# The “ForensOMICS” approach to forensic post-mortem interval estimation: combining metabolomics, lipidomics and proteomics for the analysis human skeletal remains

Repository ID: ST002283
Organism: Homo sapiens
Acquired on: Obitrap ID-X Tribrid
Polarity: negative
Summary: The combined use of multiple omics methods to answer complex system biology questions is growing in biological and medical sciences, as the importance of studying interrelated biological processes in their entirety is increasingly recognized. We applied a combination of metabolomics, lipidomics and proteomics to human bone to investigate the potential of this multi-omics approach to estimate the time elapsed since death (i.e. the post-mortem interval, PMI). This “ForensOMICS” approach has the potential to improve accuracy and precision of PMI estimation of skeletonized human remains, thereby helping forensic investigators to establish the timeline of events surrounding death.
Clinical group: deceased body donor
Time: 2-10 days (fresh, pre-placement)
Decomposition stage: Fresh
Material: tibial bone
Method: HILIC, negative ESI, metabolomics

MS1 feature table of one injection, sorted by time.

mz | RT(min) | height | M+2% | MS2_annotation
730.437 | 8.35 | 5.9e5 | - |
965.725 | 8.36 | 2.9e6 | - |
641.374 | 8.36 | 3.3e5 | - |
991.742 | 8.38 | 2.3e6 | - |
917.706 | 8.38 | 1.0e6 | 22 |
877.660 | 8.38 | 3.0e5 | - |
829.642 | 8.39 | 4.4e6 | 14 | C46H90N2O8P-
897.628 | 8.39 | 4.8e5 | 18 |
839.621 | 8.39 | 4.8e5 | - |
737.592 | 8.40 | 4.5e6 | 15 |
783.597 | 8.40 | 9.4e5 | 18 |
815.638 | 8.40 | 6.4e5 | - |
837.605 | 8.40 | 4.6e5 | - |
805.578 | 8.40 | 2.9e5 | - |
831.594 | 8.43 | 2.3e6 | - |
865.638 | 8.43 | 2.0e6 | - |
799.584 | 8.44 | 5.2e5 | - |
744.553 | 8.44 | 4.1e5 | - |
943.723 | 8.44 | 3.9e5 | - |
811.619 | 8.45 | 1.0e6 | - |
1095.880 | 8.45 | 3.7e5 | - |
893.564 | 8.45 | 3.5e5 | - |
891.654 | 8.46 | 8.8e5 | - |
825.601 | 8.46 | 4.4e5 | 50 |
1121.896 | 8.46 | 2.9e5 | - |
789.623 | 8.47 | 2.7e7 | 16 | C48H85O8-
837.634 | 8.47 | 7.0e5 | - |
857.610 | 8.48 | 1.9e6 | 15 |
851.623 | 8.48 | 5.3e5 | - |
925.597 | 8.48 | 3.4e5 | 17 |
955.702 | 8.48 | 3.0e5 | - |
981.719 | 8.49 | 6.4e5 | - |
913.691 | 8.49 | 4.9e5 | 35 |
919.580 | 8.49 | 2.8e5 | - |
743.581 | 8.52 | 1.3e6 | 14 |
933.737 | 8.52 | 6.8e5 | - |
877.640 | 8.52 | 3.9e5 | - |
939.709 | 8.53 | 1.8e6 | 25 |
594.545 | 8.53 | 4.5e5 | 9 |
918.710 | 8.53 | 3.9e5 | - |
731.439 | 8.54 | 3.3e5 | - |
839.622 | 8.55 | 4.6e5 | 18 |
610.539 | 8.57 | 1.0e7 | 9 | C37H72NO5-
600.511 | 8.57 | 1.2e6 | 33 |
627.529 | 8.57 | 6.1e5 | 9 |
959.752 | 8.58 | 4.5e5 | - |
935.678 | 8.58 | 3.7e5 | - |
961.694 | 8.59 | 6.0e5 | - |
911.678 | 8.59 | 3.0e5 | - |
865.638 | 8.60 | 2.3e6 | 21 | C47H91N2NaO8P-
897.700 | 8.60 | 1.2e6 | 17 |
1007.735 | 8.60 | 3.3e5 | - |
857.672 | 8.62 | 4.0e5 | 14 | SM 42:2;O2, C47H93N2O6P [M+HCOO]-
891.654 | 8.63 | 1.3e6 | 30 |
875.683 | 8.63 | 3.7e5 | - |
843.657 | 8.64 | 2.0e6 | 17 | C47H92N2O8P-
751.606 | 8.65 | 3.9e5 | 13 |
923.716 | 8.66 | 6.3e6 | 18 |
967.740 | 8.66 | 2.8e6 | - |
636.555 | 8.66 | 1.3e6 | 13 | C39H74NO5-
937.694 | 8.66 | 1.2e6 | - |
662.571 | 8.66 | 4.3e5 | - |
949.731 | 8.67 | 7.3e6 | 29 |
777.623 | 8.67 | 9.5e5 | 14 |
964.713 | 8.67 | 8.9e5 | - |
803.638 | 8.67 | 5.6e5 | - |
921.701 | 8.68 | 1.7e6 | - |
817.642 | 8.68 | 1.5e6 | 14 | SM 39:1;O2, C44H89N2O6P [M+HCOO]-
1018.722 | 8.68 | 3.3e5 | - |
987.710 | 8.71 | 3.8e5 | - |
947.715 | 8.72 | 3.0e6 | - |
963.710 | 8.72 | 1.5e6 | - |
688.586 | 8.72 | 4.2e5 | 15 |
969.747 | 8.73 | 5.5e5 | - |
792.609 | 8.75 | 3.8e5 | 17 |
919.686 | 8.76 | 7.1e5 | - |
945.700 | 8.79 | 2.6e6 | - |
975.746 | 8.79 | 2.5e6 | - |
837.608 | 8.79 | 2.9e5 | - |
708.613 | 8.81 | 2.9e5 | 13 |
971.715 | 8.82 | 1.2e6 | - |
791.638 | 8.82 | 1.0e6 | 14 |
935.752 | 8.82 | 3.9e5 | - |
612.555 | 8.82 | 9.1e5 | 9 |
973.730 | 8.84 | 1.4e6 | - | C58H101O11-
817.653 | 8.84 | 9.3e5 | 15 |
961.767 | 8.84 | 5.3e5 | - |
751.607 | 8.84 | 3.3e5 | 18 |
1016.722 | 8.86 | 1.3e6 | 24 |
609.555 | 8.87 | 1.4e6 | 9 | C37H73N2O4-
777.623 | 8.89 | 7.8e5 | - |
823.628 | 8.89 | 4.6e5 | - |
903.690 | 8.90 | 3.1e5 | - |
990.713 | 8.91 | 8.0e5 | - |
624.555 | 8.94 | 3.9e5 | 8 | C38H74NO5-
972.719 | 8.97 | 8.4e5 | - |
993.646 | 8.97 | 5.2e5 | 17 |
797.648 | 8.97 | 4.9e5 | - |
987.629 | 8.97 | 4.4e5 | 19 |
937.733 | 8.97 | 3.8e5 | - |
929.705 | 8.97 | 3.3e5 | - |
857.672 | 8.98 | 2.7e7 | 16 | C48H94N2O8P-
925.660 | 8.98 | 3.0e6 | 18 | C49H95N2NaO10P-
847.644 | 8.98 | 5.5e5 | 75 |
963.751 | 8.98 | 2.8e5 | - |
765.623 | 9.01 | 2.5e6 | 15 |
811.628 | 9.01 | 7.0e5 | 16 | C47H87O10-
831.657 | 9.03 | 1.8e7 | 14 |
899.644 | 9.03 | 2.0e6 | 14 |
771.632 | 9.03 | 3.6e5 | 18 |
821.628 | 9.03 | 3.6e5 | - |
883.687 | 9.03 | 3.4e5 | 13 |
967.630 | 9.03 | 3.3e5 | 13 |
824.631 | 9.03 | 2.8e5 | 9 |
791.638 | 9.04 | 5.2e6 | 16 |
837.643 | 9.04 | 1.3e6 | 15 |
859.626 | 9.04 | 3.0e5 | 26 |
817.654 | 9.05 | 6.2e5 | - |
893.669 | 9.06 | 3.1e5 | - |
925.731 | 9.09 | 3.2e6 | 18 |
939.709 | 9.09 | 8.4e5 | - |
773.486 | 9.09 | 3.9e5 | - |
639.519 | 9.09 | 3.5e5 | - |
941.722 | 9.10 | 1.1e6 | 27 |
951.747 | 9.12 | 2.0e7 | 20 |
1019.734 | 9.12 | 1.2e6 | 23 |
923.716 | 9.15 | 1.6e6 | - |
665.534 | 9.15 | 7.4e5 | 10 |
841.638 | 9.15 | 3.9e5 | 12 |
977.762 | 9.16 | 1.1e7 | 21 |
949.732 | 9.16 | 7.1e6 | - | C56H101O11-
967.741 | 9.16 | 4.8e6 | 23 |
965.726 | 9.16 | 3.2e6 | - |
993.756 | 9.16 | 3.1e6 | 23 |
992.745 | 9.16 | 1.3e6 | - |
983.734 | 9.16 | 6.1e5 | - |
772.484 | 9.16 | 6.0e5 | - |
683.421 | 9.16 | 4.7e5 | 25 |
895.684 | 9.16 | 4.5e5 | - |
1009.752 | 9.16 | 3.7e5 | - |
655.506 | 9.16 | 3.0e5 | - |
879.659 | 9.16 | 2.9e5 | - |
854.670 | 9.19 | 8.5e5 | 15 | C49H92NO10-
871.688 | 9.19 | 4.5e5 | 19 |
975.746 | 9.19 | 3.8e6 | - |
989.725 | 9.19 | 8.7e5 | - |
984.738 | 9.19 | 4.3e5 | - |
997.731 | 9.19 | 4.2e5 | - |
867.654 | 9.19 | 3.8e5 | - |
726.623 | 9.19 | 2.8e5 | 12 |
1035.727 | 9.19 | 2.8e5 | - |
859.687 | 9.22 | 1.2e6 | 17 |
828.655 | 9.23 | 9.8e5 | 15 |
833.672 | 9.26 | 8.1e5 | 14 | SM 40:0;O2, C45H93N2O6P [M+HCOO]-
622.576 | 9.27 | 5.8e5 | 10 |
991.741 | 9.28 | 1.9e6 | - |
1045.750 | 9.29 | 7.0e5 | - |
1001.760 | 9.29 | 4.1e5 | - |
638.571 | 9.30 | 5.1e6 | 11 |
690.602 | 9.31 | 1.0e7 | 12 | C43H80NO5-
628.542 | 9.31 | 4.3e5 | 36 |
680.573 | 9.32 | 9.5e5 | 38 |
707.592 | 9.32 | 4.0e5 | 15 |
758.589 | 9.32 | 3.1e5 | 14 | C44H81NNaO7-
1180.789 | 9.33 | 4.5e5 | 28 | C61H114NO20-
664.586 | 9.35 | 4.9e6 | 12 | C41H78NO5-
845.672 | 9.35 | 4.4e6 | 14 | C47H94N2O8P-
913.660 | 9.36 | 5.2e5 | 16 | C48H95N2NaO10P-
654.558 | 9.37 | 5.0e5 | - |
981.757 | 9.39 | 7.1e5 | - |
1007.773 | 9.42 | 7.2e5 | - |
982.760 | 9.42 | 4.8e5 | - |
527.445 | 9.44 | 9.5e6 | 8 | C35H59O3-
931.721 | 9.44 | 1.2e6 | - |
957.736 | 9.46 | 5.9e5 | - |
903.690 | 9.48 | 5.5e5 | - |
710.628 | 9.50 | 1.0e6 | 12 |
999.745 | 9.50 | 6.2e5 | - |
640.586 | 9.51 | 3.7e5 | 13 |
1018.738 | 9.52 | 1.2e6 | 23 | C55H104NO15-
929.705 | 9.52 | 5.1e5 | - |
965.763 | 9.53 | 1.0e6 | - |
842.670 | 9.53 | 3.5e5 | 16 | C48H92NO10-
678.602 | 9.56 | 1.7e6 | - | C42H80NO5-
637.587 | 9.56 | 6.6e5 | 11 | C39H77N2O4-
885.704 | 9.60 | 3.7e5 | 17 |
652.586 | 9.61 | 1.5e6 | - |
995.771 | 9.61 | 5.9e5 | - |
955.722 | 9.63 | 3.4e5 | - |
953.760 | 9.64 | 1.1e6 | 17 |
991.778 | 9.64 | 1.1e6 | - |
653.590 | 9.64 | 6.0e5 | - |
793.654 | 9.65 | 3.2e5 | 20 |
859.688 | 9.66 | 2.0e7 | 16 |
995.662 | 9.66 | 4.5e5 | 20 |
799.663 | 9.66 | 3.9e5 | 19 |
927.675 | 9.67 | 2.4e6 | - | C49H97N2NaO10P-
979.777 | 9.67 | 2.4e6 | 18 |
849.659 | 9.67 | 5.0e5 | 48 |
989.645 | 9.67 | 3.8e5 | 18 |
